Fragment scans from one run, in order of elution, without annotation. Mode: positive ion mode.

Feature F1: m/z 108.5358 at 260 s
> Mz = 86.5016; relInt = 0.14
> Mz = 87.0059; relInt = 0.14
> Mz = 88.5311; relInt = 0.06
> Mz = 96.0099; relInt = 0.12
> Mz = 98.5123; relInt = 1.00
> Mz = 105.0075; relInt = 0.19
> Mz = 105.2022; relInt = 0.05

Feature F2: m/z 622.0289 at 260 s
> Mz = 205.9870; relInt = 0.10
> Mz = 339.1496; relInt = 0.08
> Mz = 471.7749; relInt = 0.11
> Mz = 476.0001; relInt = 0.11
> Mz = 478.0036; relInt = 0.11
> Mz = 508.7446; relInt = 0.08
> Mz = 519.4535; relInt = 0.08
> Mz = 567.0288; relInt = 0.09
> Mz = 570.8736; relInt = 0.09
> Mz = 571.6370; relInt = 0.08
> Mz = 618.8240; relInt = 0.08
> Mz = 619.3638; relInt = 0.22
> Mz = 620.3537; relInt = 0.14
> Mz = 622.0310; relInt = 1.00

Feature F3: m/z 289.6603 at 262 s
> Mz = 85.1024; relInt = 0.76
> Mz = 109.9240; relInt = 0.88
> Mz = 112.9224; relInt = 0.71
> Mz = 161.0236; relInt = 0.78
> Mz = 177.0069; relInt = 0.81
> Mz = 183.1731; relInt = 0.66
> Mz = 188.9183; relInt = 0.68
> Mz = 207.0154; relInt = 0.59
> Mz = 240.0951; relInt = 1.00
> Mz = 242.2434; relInt = 0.63
> Mz = 252.9594; relInt = 0.63
> Mz = 258.0409; relInt = 0.66
> Mz = 268.9620; relInt = 0.71
> Mz = 271.9651; relInt = 0.76

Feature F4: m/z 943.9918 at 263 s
> Mz = 104.1054; relInt = 0.28
> Mz = 105.1094; relInt = 0.14
> Mz = 148.0792; relInt = 0.19
> Mz = 301.1009; relInt = 0.12
> Mz = 325.1439; relInt = 0.12
> Mz = 353.2967; relInt = 0.13
> Mz = 647.8947; relInt = 0.14
> Mz = 713.8337; relInt = 0.14
> Mz = 752.7620; relInt = 0.16
> Mz = 762.6684; relInt = 0.28
> Mz = 796.6915; relInt = 0.13
> Mz = 853.4009; relInt = 0.13
> Mz = 904.4562; relInt = 0.16
> Mz = 943.9957; relInt = 1.00

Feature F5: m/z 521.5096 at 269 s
> Mz = 99.9845; relInt = 0.13
> Mz = 104.1042; relInt = 0.30
> Mz = 184.0722; relInt = 1.00
> Mz = 260.9778; relInt = 0.14
> Mz = 294.2042; relInt = 0.13
> Mz = 386.4280; relInt = 0.14
> Mz = 400.4236; relInt = 0.15
> Mz = 449.0557; relInt = 0.13
> Mz = 451.4902; relInt = 0.19
> Mz = 498.2753; relInt = 0.14
> Mz = 498.4953; relInt = 0.20
> Mz = 498.7404; relInt = 0.15
> Mz = 507.5034; relInt = 0.41
> Mz = 508.0008; relInt = 0.32

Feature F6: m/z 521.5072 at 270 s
> Mz = 104.1032; relInt = 0.39
> Mz = 123.0089; relInt = 0.28
> Mz = 184.0732; relInt = 1.00
> Mz = 185.0757; relInt = 0.38
> Mz = 344.9380; relInt = 0.29
> Mz = 375.9172; relInt = 0.27
> Mz = 378.0652; relInt = 0.30
> Mz = 431.0329; relInt = 0.28
> Mz = 433.9402; relInt = 0.48
> Mz = 454.8404; relInt = 0.31
> Mz = 459.0391; relInt = 0.32
> Mz = 476.2091; relInt = 0.33
> Mz = 498.4921; relInt = 0.76
> Mz = 507.5017; relInt = 0.53

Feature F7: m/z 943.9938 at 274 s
> Mz = 105.0706; relInt = 0.16
> Mz = 202.9208; relInt = 0.14
> Mz = 353.3016; relInt = 0.26
> Mz = 422.9521; relInt = 0.14
> Mz = 433.6795; relInt = 0.17
> Mz = 525.8813; relInt = 0.16
> Mz = 555.9804; relInt = 0.15
> Mz = 681.3054; relInt = 0.14
> Mz = 711.0162; relInt = 0.16
> Mz = 744.3419; relInt = 0.17
> Mz = 843.0348; relInt = 0.16
> Mz = 880.0565; relInt = 0.17
> Mz = 941.3318; relInt = 0.16
> Mz = 943.9926; relInt = 1.00

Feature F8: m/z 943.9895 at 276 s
> Mz = 135.0073; relInt = 0.18
> Mz = 292.2945; relInt = 0.12
> Mz = 323.9890; relInt = 0.14
> Mz = 419.0189; relInt = 0.13
> Mz = 429.0307; relInt = 0.14
> Mz = 648.0074; relInt = 0.13
> Mz = 680.8253; relInt = 0.15
> Mz = 708.9424; relInt = 0.15
> Mz = 723.8467; relInt = 0.13
> Mz = 728.9037; relInt = 0.16
> Mz = 777.5872; relInt = 0.16
> Mz = 798.0135; relInt = 0.13
> Mz = 877.3135; relInt = 0.13
> Mz = 943.9875; relInt = 1.00

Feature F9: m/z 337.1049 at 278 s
> Mz = 74.9371; relInt = 0.14
> Mz = 192.9810; relInt = 0.08
> Mz = 218.9176; relInt = 0.10
> Mz = 220.9647; relInt = 0.09
> Mz = 266.9414; relInt = 0.10
> Mz = 273.9478; relInt = 0.11
> Mz = 274.9808; relInt = 0.12
> Mz = 285.9332; relInt = 0.11
> Mz = 294.2412; relInt = 0.09
> Mz = 297.1247; relInt = 0.10
> Mz = 330.8395; relInt = 0.11
> Mz = 335.1215; relInt = 0.10
> Mz = 335.2146; relInt = 0.24
> Mz = 337.1042; relInt = 1.00

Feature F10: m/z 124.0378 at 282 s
> Mz = 82.0723; relInt = 0.03
> Mz = 84.9635; relInt = 0.08
> Mz = 99.0247; relInt = 0.04
> Mz = 124.0395; relInt = 1.00

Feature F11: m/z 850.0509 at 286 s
> Mz = 177.0606; relInt = 0.05
> Mz = 248.9162; relInt = 0.07
> Mz = 368.9845; relInt = 0.05
> Mz = 452.9547; relInt = 0.05
> Mz = 563.9718; relInt = 0.14
> Mz = 574.3617; relInt = 0.05
> Mz = 675.9851; relInt = 0.11
> Mz = 676.9738; relInt = 0.06
> Mz = 677.9731; relInt = 0.06
> Mz = 739.9149; relInt = 0.05
> Mz = 792.1272; relInt = 0.05
> Mz = 808.0045; relInt = 1.00
> Mz = 809.0042; relInt = 0.25
> Mz = 850.0419; relInt = 0.48

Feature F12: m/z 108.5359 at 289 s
> Mz = 87.0057; relInt = 0.33
> Mz = 90.9022; relInt = 0.37
> Mz = 96.0070; relInt = 1.00
> Mz = 105.0098; relInt = 0.42

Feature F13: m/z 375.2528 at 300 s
> Mz = 153.0244; relInt = 0.12
> Mz = 194.0940; relInt = 0.09
> Mz = 207.0090; relInt = 0.08
> Mz = 231.1533; relInt = 0.08
> Mz = 247.8801; relInt = 0.09
> Mz = 249.1112; relInt = 0.08
> Mz = 255.2195; relInt = 0.10
> Mz = 256.7785; relInt = 0.11
> Mz = 274.9391; relInt = 0.14
> Mz = 295.0522; relInt = 0.17
> Mz = 324.0249; relInt = 0.10
> Mz = 332.2991; relInt = 0.08
> Mz = 344.1187; relInt = 0.12
> Mz = 375.2493; relInt = 1.00

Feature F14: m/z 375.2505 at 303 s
> Mz = 84.9603; relInt = 0.08
> Mz = 194.0962; relInt = 0.08
> Mz = 216.0753; relInt = 0.06
> Mz = 287.0392; relInt = 0.06
> Mz = 295.0144; relInt = 0.08
> Mz = 296.1989; relInt = 0.07
> Mz = 301.2005; relInt = 0.06
> Mz = 316.1449; relInt = 0.07
> Mz = 319.0758; relInt = 0.06
> Mz = 331.1057; relInt = 0.06
> Mz = 337.0143; relInt = 0.06
> Mz = 351.2663; relInt = 0.06
> Mz = 372.9616; relInt = 0.07
> Mz = 375.2499; relInt = 1.00

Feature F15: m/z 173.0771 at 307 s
> Mz = 84.9564; relInt = 0.09
> Mz = 90.9044; relInt = 0.13
> Mz = 130.0411; relInt = 0.10
> Mz = 130.0625; relInt = 0.13
> Mz = 131.9992; relInt = 0.06
> Mz = 143.9967; relInt = 0.08
> Mz = 149.9388; relInt = 0.49
> Mz = 150.0137; relInt = 0.40
> Mz = 151.9344; relInt = 0.13
> Mz = 173.0752; relInt = 1.00

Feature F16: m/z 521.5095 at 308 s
> Mz = 104.1066; relInt = 0.30
> Mz = 124.9970; relInt = 0.09
> Mz = 184.0739; relInt = 1.00
> Mz = 185.0763; relInt = 0.07
> Mz = 341.3033; relInt = 0.06
> Mz = 506.3607; relInt = 0.05
> Mz = 507.4962; relInt = 0.11
> Mz = 518.3652; relInt = 0.05

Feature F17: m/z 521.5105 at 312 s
> Mz = 104.1049; relInt = 0.44
> Mz = 130.9996; relInt = 0.21
> Mz = 184.0743; relInt = 1.00
> Mz = 334.0094; relInt = 0.22
> Mz = 341.3182; relInt = 0.50
> Mz = 368.8077; relInt = 0.27
> Mz = 422.8672; relInt = 0.26
> Mz = 450.8619; relInt = 0.31
> Mz = 451.4886; relInt = 0.34
> Mz = 481.7028; relInt = 0.27
> Mz = 498.4752; relInt = 0.26
> Mz = 507.4903; relInt = 0.53
> Mz = 508.0060; relInt = 0.45
> Mz = 519.0081; relInt = 0.22

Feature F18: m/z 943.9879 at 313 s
> Mz = 128.0269; relInt = 0.09
> Mz = 171.0010; relInt = 0.10
> Mz = 186.0824; relInt = 0.15
> Mz = 262.1343; relInt = 0.11
> Mz = 381.9883; relInt = 0.09
> Mz = 506.7733; relInt = 0.13
> Mz = 512.0605; relInt = 0.11
> Mz = 517.0350; relInt = 0.12
> Mz = 642.7011; relInt = 0.10
> Mz = 693.9775; relInt = 0.11
> Mz = 760.8163; relInt = 0.11
> Mz = 889.3418; relInt = 0.10
> Mz = 916.2986; relInt = 0.14
> Mz = 943.9895; relInt = 1.00

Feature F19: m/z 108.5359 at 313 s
> Mz = 86.0062; relInt = 0.46
> Mz = 87.0018; relInt = 1.00
> Mz = 95.9998; relInt = 0.38
> Mz = 98.0116; relInt = 0.37
> Mz = 105.0190; relInt = 0.41
> Mz = 107.0293; relInt = 0.53

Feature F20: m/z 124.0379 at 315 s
> Mz = 123.0348; relInt = 0.06
> Mz = 123.0533; relInt = 0.28
> Mz = 124.0392; relInt = 1.00
> Mz = 124.0786; relInt = 0.05
> Mz = 124.0873; relInt = 0.07

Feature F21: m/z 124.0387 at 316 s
> Mz = 91.0255; relInt = 0.11
> Mz = 96.0452; relInt = 0.07
> Mz = 124.0376; relInt = 1.00

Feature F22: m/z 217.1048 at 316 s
> Mz = 105.0316; relInt = 0.09
> Mz = 107.0485; relInt = 0.07
> Mz = 126.0520; relInt = 0.08
> Mz = 129.0710; relInt = 0.20
> Mz = 137.0121; relInt = 0.09
> Mz = 146.0624; relInt = 0.08
> Mz = 151.9434; relInt = 0.13
> Mz = 153.9783; relInt = 0.08
> Mz = 169.9926; relInt = 0.10
> Mz = 171.9439; relInt = 0.08
> Mz = 183.0181; relInt = 0.07
> Mz = 187.9972; relInt = 0.07
> Mz = 201.8499; relInt = 0.11
> Mz = 217.1033; relInt = 1.00

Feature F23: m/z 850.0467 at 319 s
> Mz = 243.9406; relInt = 0.05
> Mz = 319.9484; relInt = 0.04
> Mz = 451.9511; relInt = 0.05
> Mz = 563.9634; relInt = 0.08
> Mz = 655.9630; relInt = 0.06
> Mz = 675.9805; relInt = 0.07
> Mz = 807.7942; relInt = 0.05
> Mz = 807.9978; relInt = 1.00
> Mz = 808.9966; relInt = 0.22
> Mz = 809.9945; relInt = 0.04
> Mz = 850.0435; relInt = 0.23

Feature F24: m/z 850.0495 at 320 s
> Mz = 234.9618; relInt = 0.05
> Mz = 245.9370; relInt = 0.11
> Mz = 404.9684; relInt = 0.05
> Mz = 449.0494; relInt = 0.05
> Mz = 451.9640; relInt = 0.06
> Mz = 490.1203; relInt = 0.05
> Mz = 543.9664; relInt = 0.05
> Mz = 553.9877; relInt = 0.05
> Mz = 563.9699; relInt = 0.06
> Mz = 633.0648; relInt = 0.05
> Mz = 655.9720; relInt = 0.07
> Mz = 675.9827; relInt = 0.10
> Mz = 808.0023; relInt = 1.00
> Mz = 808.9934; relInt = 0.26

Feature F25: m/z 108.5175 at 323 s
> Mz = 85.0062; relInt = 0.62
> Mz = 86.0362; relInt = 0.31
> Mz = 87.0020; relInt = 1.00
> Mz = 96.0064; relInt = 0.64
> Mz = 98.0143; relInt = 0.51
> Mz = 105.0321; relInt = 0.93

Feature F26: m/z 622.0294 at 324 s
> Mz = 86.0991; relInt = 0.05
> Mz = 240.0925; relInt = 0.07
> Mz = 248.9128; relInt = 0.06
> Mz = 290.9269; relInt = 0.08
> Mz = 291.9487; relInt = 0.05
> Mz = 331.9548; relInt = 0.10
> Mz = 340.7868; relInt = 0.06
> Mz = 373.8718; relInt = 0.05
> Mz = 376.9753; relInt = 0.07
> Mz = 470.8698; relInt = 0.07
> Mz = 474.7153; relInt = 0.05
> Mz = 479.4201; relInt = 0.05
> Mz = 524.9283; relInt = 0.06
> Mz = 622.0248; relInt = 1.00

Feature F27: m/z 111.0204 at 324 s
> Mz = 77.9999; relInt = 0.24
> Mz = 87.0035; relInt = 0.55
> Mz = 88.0290; relInt = 0.20
> Mz = 93.0026; relInt = 0.28
> Mz = 96.0082; relInt = 0.65
> Mz = 97.0286; relInt = 0.19
> Mz = 99.0136; relInt = 0.61
> Mz = 106.0166; relInt = 1.00
> Mz = 109.0167; relInt = 0.25

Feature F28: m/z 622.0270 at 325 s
> Mz = 245.9409; relInt = 0.10
> Mz = 269.0596; relInt = 0.10
> Mz = 290.9232; relInt = 0.10
> Mz = 310.9747; relInt = 0.08
> Mz = 320.8513; relInt = 0.09
> Mz = 331.9492; relInt = 0.08
> Mz = 351.9654; relInt = 0.12
> Mz = 369.2025; relInt = 0.09
> Mz = 463.9421; relInt = 0.09
> Mz = 517.1220; relInt = 0.08
> Mz = 539.9945; relInt = 0.32
> Mz = 562.8627; relInt = 0.09
> Mz = 597.3807; relInt = 0.09
> Mz = 622.0305; relInt = 1.00

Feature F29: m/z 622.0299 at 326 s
> Mz = 104.1065; relInt = 0.07
> Mz = 182.9675; relInt = 0.08
> Mz = 245.1053; relInt = 0.07
> Mz = 265.9398; relInt = 0.07
> Mz = 274.9233; relInt = 0.08
> Mz = 331.0712; relInt = 0.09
> Mz = 373.9662; relInt = 0.10
> Mz = 384.9623; relInt = 0.08
> Mz = 412.7887; relInt = 0.07
> Mz = 462.0030; relInt = 0.08
> Mz = 520.5724; relInt = 0.07
> Mz = 540.0052; relInt = 0.08
> Mz = 619.4490; relInt = 0.07
> Mz = 622.0221; relInt = 1.00

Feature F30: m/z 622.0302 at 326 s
> Mz = 212.9113; relInt = 0.04
> Mz = 228.9508; relInt = 0.04
> Mz = 246.9218; relInt = 0.05
> Mz = 412.1705; relInt = 0.04
> Mz = 415.9796; relInt = 0.08
> Mz = 424.8910; relInt = 0.06
> Mz = 476.0006; relInt = 0.05
> Mz = 493.1216; relInt = 0.05
> Mz = 562.1706; relInt = 0.05
> Mz = 581.2637; relInt = 0.05
> Mz = 603.3807; relInt = 0.05
> Mz = 619.3531; relInt = 0.10
> Mz = 619.4375; relInt = 0.10
> Mz = 622.0318; relInt = 1.00

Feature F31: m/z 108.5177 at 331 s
> Mz = 86.0046; relInt = 1.00
> Mz = 96.0091; relInt = 0.24
> Mz = 98.0157; relInt = 0.43
> Mz = 100.0639; relInt = 0.16

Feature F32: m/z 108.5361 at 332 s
> Mz = 87.0043; relInt = 0.52
> Mz = 89.0394; relInt = 0.57
> Mz = 96.0092; relInt = 1.00
> Mz = 99.1097; relInt = 0.23

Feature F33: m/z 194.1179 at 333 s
> Mz = 134.9570; relInt = 0.07
> Mz = 135.0428; relInt = 0.12
> Mz = 137.1298; relInt = 0.10
> Mz = 146.9949; relInt = 0.08
> Mz = 151.9440; relInt = 0.11
> Mz = 152.0262; relInt = 0.16
> Mz = 152.9049; relInt = 0.09
> Mz = 153.1393; relInt = 0.11
> Mz = 162.9734; relInt = 0.15
> Mz = 168.0199; relInt = 0.09
> Mz = 170.9553; relInt = 0.10
> Mz = 177.0332; relInt = 0.07
> Mz = 188.0264; relInt = 0.08
> Mz = 194.1154; relInt = 1.00

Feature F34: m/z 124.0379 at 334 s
> Mz = 84.9584; relInt = 0.06
> Mz = 97.0270; relInt = 0.03
> Mz = 102.9770; relInt = 0.02
> Mz = 106.0045; relInt = 0.03
> Mz = 113.9663; relInt = 0.03
> Mz = 124.0389; relInt = 1.00

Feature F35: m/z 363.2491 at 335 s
> Mz = 158.9686; relInt = 0.10
> Mz = 191.0731; relInt = 0.10
> Mz = 198.9262; relInt = 0.08
> Mz = 209.9691; relInt = 0.07
> Mz = 220.9288; relInt = 0.13
> Mz = 221.1367; relInt = 0.10
> Mz = 262.8783; relInt = 0.07
> Mz = 312.1324; relInt = 0.08
> Mz = 317.0576; relInt = 0.08
> Mz = 318.3939; relInt = 0.09
> Mz = 339.8929; relInt = 0.08
> Mz = 361.1700; relInt = 0.08
> Mz = 361.7246; relInt = 0.12
> Mz = 363.2508; relInt = 1.00

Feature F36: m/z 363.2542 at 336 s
> Mz = 217.0659; relInt = 0.12
> Mz = 224.8501; relInt = 0.08
> Mz = 281.8639; relInt = 0.10
> Mz = 285.0480; relInt = 0.09
> Mz = 303.9419; relInt = 0.09
> Mz = 307.9144; relInt = 0.24
> Mz = 317.2906; relInt = 0.07
> Mz = 319.0226; relInt = 0.11
> Mz = 328.9330; relInt = 0.11
> Mz = 335.0019; relInt = 0.09
> Mz = 338.1222; relInt = 0.07
> Mz = 348.8693; relInt = 0.07
> Mz = 360.9185; relInt = 0.09
> Mz = 363.2499; relInt = 1.00

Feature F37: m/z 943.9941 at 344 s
> Mz = 194.9979; relInt = 0.07
> Mz = 321.3275; relInt = 0.07
> Mz = 414.8940; relInt = 0.06
> Mz = 448.1865; relInt = 0.07
> Mz = 514.8153; relInt = 0.10
> Mz = 520.8237; relInt = 0.08
> Mz = 628.1031; relInt = 0.09
> Mz = 689.7876; relInt = 0.06
> Mz = 739.7778; relInt = 0.07
> Mz = 794.4089; relInt = 0.09
> Mz = 845.7523; relInt = 0.06
> Mz = 870.3563; relInt = 0.06
> Mz = 940.3571; relInt = 0.07
> Mz = 943.9867; relInt = 1.00

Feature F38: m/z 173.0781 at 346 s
> Mz = 90.8983; relInt = 0.11
> Mz = 95.0846; relInt = 0.10
> Mz = 110.9762; relInt = 0.11
> Mz = 114.0892; relInt = 0.12
> Mz = 119.0874; relInt = 0.08
> Mz = 130.9642; relInt = 0.11
> Mz = 131.9269; relInt = 0.16
> Mz = 149.9414; relInt = 0.24
> Mz = 150.0131; relInt = 0.16
> Mz = 156.9302; relInt = 0.09
> Mz = 166.9453; relInt = 0.16
> Mz = 169.9847; relInt = 0.11
> Mz = 170.0105; relInt = 0.08
> Mz = 173.0779; relInt = 1.00

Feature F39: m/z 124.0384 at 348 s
> Mz = 84.9578; relInt = 0.05
> Mz = 100.0303; relInt = 0.13
> Mz = 102.9578; relInt = 0.05
> Mz = 124.0388; relInt = 1.00

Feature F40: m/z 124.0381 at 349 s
> Mz = 80.0537; relInt = 0.04
> Mz = 83.0554; relInt = 0.04
> Mz = 109.0389; relInt = 0.11
> Mz = 114.0209; relInt = 0.08
> Mz = 124.0389; relInt = 1.00

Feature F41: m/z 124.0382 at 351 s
> Mz = 102.9599; relInt = 0.11
> Mz = 124.0404; relInt = 1.00

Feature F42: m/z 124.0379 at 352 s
> Mz = 80.0496; relInt = 0.08
> Mz = 84.9572; relInt = 0.07
> Mz = 88.0114; relInt = 0.08
> Mz = 113.9630; relInt = 0.12
> Mz = 124.0379; relInt = 1.00

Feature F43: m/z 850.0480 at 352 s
> Mz = 175.9890; relInt = 0.09
> Mz = 257.9456; relInt = 0.04
> Mz = 359.9305; relInt = 0.04
> Mz = 583.9731; relInt = 0.07
> Mz = 675.9799; relInt = 0.05
> Mz = 676.9854; relInt = 0.04
> Mz = 750.0231; relInt = 0.04
> Mz = 807.9221; relInt = 0.10
> Mz = 807.9978; relInt = 1.00
> Mz = 808.9421; relInt = 0.08
> Mz = 808.9996; relInt = 0.25
> Mz = 810.0106; relInt = 0.04
> Mz = 850.0544; relInt = 0.43

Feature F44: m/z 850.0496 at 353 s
> Mz = 177.9844; relInt = 0.05
> Mz = 280.0184; relInt = 0.04
> Mz = 456.4352; relInt = 0.04
> Mz = 493.2257; relInt = 0.05
> Mz = 675.9788; relInt = 0.11
> Mz = 707.8040; relInt = 0.05
> Mz = 727.4718; relInt = 0.05
> Mz = 799.4789; relInt = 0.05
> Mz = 807.8092; relInt = 0.04
> Mz = 807.8979; relInt = 0.07
> Mz = 808.0003; relInt = 1.00
> Mz = 808.9976; relInt = 0.08
> Mz = 812.4263; relInt = 0.05
> Mz = 850.0504; relInt = 0.49

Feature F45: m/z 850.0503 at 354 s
> Mz = 139.9935; relInt = 0.05
> Mz = 299.9335; relInt = 0.06
> Mz = 319.9338; relInt = 0.05
> Mz = 359.9461; relInt = 0.05
> Mz = 451.9610; relInt = 0.07
> Mz = 541.9872; relInt = 0.05
> Mz = 543.9650; relInt = 0.05
> Mz = 563.9756; relInt = 0.07
> Mz = 675.9738; relInt = 0.15
> Mz = 806.0396; relInt = 0.06
> Mz = 807.9113; relInt = 0.08
> Mz = 808.0017; relInt = 1.00
> Mz = 808.9956; relInt = 0.11
> Mz = 850.0449; relInt = 0.42

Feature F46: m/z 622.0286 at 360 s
> Mz = 141.0753; relInt = 0.06
> Mz = 170.9608; relInt = 0.06
> Mz = 265.9362; relInt = 0.06
> Mz = 331.9550; relInt = 0.07
> Mz = 349.9771; relInt = 0.05
> Mz = 357.9495; relInt = 0.06
> Mz = 385.2985; relInt = 0.06
> Mz = 434.0476; relInt = 0.08
> Mz = 534.9924; relInt = 0.05
> Mz = 540.0073; relInt = 0.05
> Mz = 568.7832; relInt = 0.05
> Mz = 619.3375; relInt = 0.09
> Mz = 619.3723; relInt = 0.11
> Mz = 622.0320; relInt = 1.00

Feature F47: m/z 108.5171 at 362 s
> Mz = 95.0284; relInt = 0.08
> Mz = 97.5149; relInt = 0.15
> Mz = 98.0099; relInt = 0.07
> Mz = 98.5110; relInt = 1.00
> Mz = 99.5012; relInt = 0.10
> Mz = 108.5170; relInt = 0.10

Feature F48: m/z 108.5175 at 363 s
> Mz = 86.0071; relInt = 0.56
> Mz = 87.0075; relInt = 1.00
> Mz = 98.0241; relInt = 0.47
> Mz = 107.0147; relInt = 0.55

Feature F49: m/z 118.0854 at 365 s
> Mz = 100.9228; relInt = 0.04
> Mz = 118.0853; relInt = 1.00

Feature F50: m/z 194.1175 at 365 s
> Mz = 82.0303; relInt = 0.09
> Mz = 149.0102; relInt = 0.16
> Mz = 154.9614; relInt = 0.13
> Mz = 155.0183; relInt = 0.11
> Mz = 162.0177; relInt = 0.16
> Mz = 170.9908; relInt = 0.12
> Mz = 184.9938; relInt = 0.06
> Mz = 194.1214; relInt = 1.00

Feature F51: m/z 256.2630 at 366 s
> Mz = 136.0105; relInt = 0.06
> Mz = 141.0236; relInt = 0.07
> Mz = 164.9797; relInt = 0.10
> Mz = 181.0168; relInt = 0.04
> Mz = 193.9864; relInt = 0.05
> Mz = 199.1184; relInt = 0.08
> Mz = 207.0293; relInt = 0.05
> Mz = 220.1413; relInt = 0.04
> Mz = 229.0596; relInt = 0.08
> Mz = 231.1780; relInt = 0.09
> Mz = 239.1210; relInt = 0.05
> Mz = 240.2269; relInt = 0.05
> Mz = 247.0544; relInt = 0.07
> Mz = 256.2658; relInt = 1.00

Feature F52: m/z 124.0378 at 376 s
> Mz = 84.9595; relInt = 0.12
> Mz = 102.9742; relInt = 0.05
> Mz = 113.9633; relInt = 0.08
> Mz = 115.9623; relInt = 0.07
> Mz = 116.9697; relInt = 0.04
> Mz = 121.0333; relInt = 0.06
> Mz = 124.0388; relInt = 1.00

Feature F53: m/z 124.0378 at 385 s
> Mz = 84.0424; relInt = 0.04
> Mz = 84.9649; relInt = 0.08
> Mz = 116.9696; relInt = 0.09
> Mz = 124.0391; relInt = 1.00

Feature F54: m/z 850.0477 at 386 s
> Mz = 158.0225; relInt = 0.04
> Mz = 175.9911; relInt = 0.04
> Mz = 236.9623; relInt = 0.05
> Mz = 320.9152; relInt = 0.04
> Mz = 424.4104; relInt = 0.05
> Mz = 563.9777; relInt = 0.06
> Mz = 655.9853; relInt = 0.05
> Mz = 690.1609; relInt = 0.04
> Mz = 694.0023; relInt = 0.05
> Mz = 807.9218; relInt = 0.04
> Mz = 808.0048; relInt = 1.00
> Mz = 809.0021; relInt = 0.15
> Mz = 823.6657; relInt = 0.05
> Mz = 850.0499; relInt = 0.40

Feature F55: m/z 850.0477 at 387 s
> Mz = 129.1015; relInt = 0.06
> Mz = 175.9861; relInt = 0.06
> Mz = 219.1426; relInt = 0.05
> Mz = 245.9381; relInt = 0.07
> Mz = 370.9735; relInt = 0.06
> Mz = 482.9959; relInt = 0.06
> Mz = 543.9641; relInt = 0.05
> Mz = 655.9756; relInt = 0.06
> Mz = 656.9659; relInt = 0.05
> Mz = 675.9754; relInt = 0.24
> Mz = 808.0011; relInt = 1.00
> Mz = 809.0110; relInt = 0.14
> Mz = 810.0044; relInt = 0.05
> Mz = 850.0516; relInt = 0.53

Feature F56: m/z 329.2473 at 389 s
> Mz = 79.0512; relInt = 0.07
> Mz = 81.0668; relInt = 0.11
> Mz = 95.0840; relInt = 0.08
> Mz = 107.0849; relInt = 0.10
> Mz = 121.1025; relInt = 0.16
> Mz = 123.1172; relInt = 0.10
> Mz = 137.1189; relInt = 0.07
> Mz = 161.1275; relInt = 0.11
> Mz = 187.1514; relInt = 0.09
> Mz = 205.1219; relInt = 0.09
> Mz = 215.1780; relInt = 0.19
> Mz = 260.9441; relInt = 0.07
> Mz = 262.0965; relInt = 0.07
> Mz = 329.2482; relInt = 1.00

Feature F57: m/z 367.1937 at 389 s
> Mz = 83.0852; relInt = 0.08
> Mz = 133.0974; relInt = 0.08
> Mz = 139.1138; relInt = 0.09
> Mz = 199.0620; relInt = 0.09
> Mz = 209.0512; relInt = 0.15
> Mz = 227.0671; relInt = 0.08
> Mz = 233.1122; relInt = 0.12
> Mz = 239.1128; relInt = 0.08
> Mz = 269.1071; relInt = 0.09
> Mz = 304.0883; relInt = 0.08
> Mz = 310.1824; relInt = 0.08
> Mz = 345.0702; relInt = 0.11
> Mz = 365.1550; relInt = 0.14
> Mz = 367.1924; relInt = 1.00

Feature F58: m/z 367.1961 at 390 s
> Mz = 80.9451; relInt = 0.05
> Mz = 115.0529; relInt = 0.06
> Mz = 130.0752; relInt = 0.08
> Mz = 179.0421; relInt = 0.08
> Mz = 186.0799; relInt = 0.06
> Mz = 207.0254; relInt = 0.10
> Mz = 218.9165; relInt = 0.09
> Mz = 285.1564; relInt = 0.07
> Mz = 302.9190; relInt = 0.07
> Mz = 314.7110; relInt = 0.06
> Mz = 317.2002; relInt = 0.08
> Mz = 319.1521; relInt = 0.05
> Mz = 365.1399; relInt = 0.17
> Mz = 367.1959; relInt = 1.00

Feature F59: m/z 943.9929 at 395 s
> Mz = 121.1076; relInt = 0.13
> Mz = 203.0361; relInt = 0.15
> Mz = 292.0982; relInt = 0.14
> Mz = 331.3976; relInt = 0.13
> Mz = 339.2859; relInt = 0.18
> Mz = 423.8031; relInt = 0.11
> Mz = 453.1386; relInt = 0.13
> Mz = 567.2150; relInt = 0.14
> Mz = 643.8661; relInt = 0.15
> Mz = 675.5758; relInt = 0.12
> Mz = 847.6982; relInt = 0.15
> Mz = 852.9954; relInt = 0.11
> Mz = 872.3005; relInt = 0.12
> Mz = 943.9911; relInt = 1.00

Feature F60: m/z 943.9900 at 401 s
> Mz = 87.0447; relInt = 0.14
> Mz = 176.9289; relInt = 0.14
> Mz = 226.0980; relInt = 0.16
> Mz = 339.2880; relInt = 0.17
> Mz = 343.2099; relInt = 0.16
> Mz = 483.9770; relInt = 0.17
> Mz = 484.7036; relInt = 0.12
> Mz = 550.5634; relInt = 0.12
> Mz = 568.7109; relInt = 0.14
> Mz = 604.5110; relInt = 0.13
> Mz = 658.5237; relInt = 0.12
> Mz = 665.7751; relInt = 0.16
> Mz = 699.7751; relInt = 0.12
> Mz = 943.9875; relInt = 1.00

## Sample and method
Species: Mus musculus
Instrument: Bruker impact HD (Q-TOF)
Preparation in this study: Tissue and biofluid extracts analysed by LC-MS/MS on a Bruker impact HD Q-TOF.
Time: embryonic day 17.5
Treatment: saline (vehicle control)
Study: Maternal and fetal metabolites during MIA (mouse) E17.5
